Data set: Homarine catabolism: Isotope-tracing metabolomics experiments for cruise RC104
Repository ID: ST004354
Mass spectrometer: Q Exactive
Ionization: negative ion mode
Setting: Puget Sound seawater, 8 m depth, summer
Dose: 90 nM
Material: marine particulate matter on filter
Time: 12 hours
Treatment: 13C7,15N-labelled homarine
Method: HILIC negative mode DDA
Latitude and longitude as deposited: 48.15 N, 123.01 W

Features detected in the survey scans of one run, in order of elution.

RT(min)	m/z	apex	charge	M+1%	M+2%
20.66	131.035	1.3e5	-	-	-
20.69	61.000	1.3e5	-	-	-
20.71	61.987	6.5e5	-	-	-
20.76	61.001	1.2e5	-	-	-
20.78	214.081	1.2e5	-	-	-
20.86	61.017	1.1e5	-	-	-
20.88	61.017	1.2e5	-	-	-
20.97	214.081	1.2e5	-	-	-
20.99	61.000	1.2e5	-	-	-
21.10	132.056	3.8e5	-	-	-
21.10	61.001	1.1e5	-	-	-
21.12	131.035	1.7e5	-	-	-
21.15	61.987	6.6e5	-	-	-
21.25	61.115	9.4e4	-	-	-
21.30	206.952	1.4e5	-	-	-
21.30	61.000	1.3e5	-	-	-
21.30	214.081	1.1e5	-	-	-
21.31	61.987	6.4e5	-	-	-
21.43	122.035	2.7e5	-	-	-
21.53	214.081	1.1e5	1	15	-
21.67	61.001	1.2e5	-	-	-
21.69	214.080	1.2e5	-	-	-
21.78	61.987	6.3e5	-	-	-
21.79	96.959	4.5e5	-	-	-
21.93	95.024	2.4e5	-	-	-
21.96	76.990	2.9e5	-	-	-
21.97	61.987	6.5e5	-	-	-
21.97	61.017	1.6e5	-	-	-
21.99	214.081	1.3e5	-	-	-
22.01	61.001	1.2e5	-	-	-
22.15	214.079	1.1e5	-	-	-
22.17	94.992	3.6e5	-	-	-
22.28	61.987	5.9e5	-	-	-
22.36	61.115	9.4e4	-	-	-
22.42	61.000	1.4e5	-	-	-
22.47	61.987	6.2e5	-	-	-
22.52	132.055	4.7e5	-	-	-
22.58	61.987	6.1e5	-	-	-
22.66	131.035	2.3e5	-	-	-
22.73	61.001	1.2e5	-	-	-
22.76	61.017	1.4e5	-	-	-
22.78	61.987	6.2e5	-	-	-
22.99	94.992	5.2e5	-	-	-
23.01	61.017	1.9e5	-	-	-
23.01	61.115	1.1e5	-	-	-
23.07	91.029	1.1e6	-	-	-
23.07	107.024	4.6e5	-	-	-
23.07	75.993	3.3e5	1	7	-
23.07	81.044	3.0e5	-	-	-
23.07	131.035	2.8e5	-	-	-
23.09	61.987	7.1e5	-	-	-
23.09	61.001	1.4e5	-	-	-
23.15	75.993	3.4e5	-	-	-
23.17	65.013	5.8e5	-	-	-
23.17	108.019	3.4e5	-	-	-
23.17	66.008	2.9e5	-	-	-
23.17	97.039	2.9e5	-	-	-
23.17	111.019	2.5e5	-	-	-
23.17	134.981	2.2e5	1	14	-
23.19	132.983	8.2e5	-	-	-
23.21	74.992	2.9e6	1	12	17
23.21	148.961	4.4e5	-	-	-
23.21	61.115	1.3e5	-	-	-
23.25	61.001	1.2e5	-	-	-
23.27	133.984	1.8e5	-	-	-
23.27	61.017	1.0e5	-	-	-
23.29	107.024	6.6e5	-	-	-
23.29	131.035	2.6e5	-	-	-
23.29	61.000	1.8e5	-	-	-
23.29	190.974	1.6e5	-	-	-
23.31	90.970	2.8e6	-	-	-
23.37	61.115	1.2e5	-	-	-
23.39	61.017	1.5e5	-	-	-
23.45	107.024	8.9e5	-	-	-
23.47	131.035	3.1e5	1	8	-
23.52	94.992	4.9e5	-	-	-
23.65	61.115	1.4e5	-	-	-
23.67	191.057	1.7e5	-	-	-
23.68	94.979	8.3e5	-	-	-
23.68	94.992	4.9e5	-	-	-
23.71	107.024	1.3e6	-	-	-
23.71	131.035	3.5e5	-	-	-
23.78	61.000	2.0e5	-	-	-
23.86	61.115	1.0e5	-	-	-
23.88	74.023	7.6e5	1	3	-
23.89	145.051	6.2e5	-	-	-
23.97	83.993	1.4e5	-	-	-
23.99	74.023	8.4e5	-	-	-
24.02	61.017	2.2e5	-	-	-
24.06	131.035	3.6e5	1	8	-
24.06	149.035	2.3e5	-	-	-
24.06	176.046	2.2e5	-	-	-
24.08	100.003	4.7e5	-	-	-
24.08	61.017	2.1e5	-	-	-
24.08	157.015	2.0e5	-	-	-
24.08	122.023	1.1e5	-	-	-
24.14	126.018	2.1e5	-	-	-
24.14	146.071	9.5e4	-	-	-
24.19	162.030	1.6e5	-	-	-
24.21	131.035	2.9e5	-	-	-
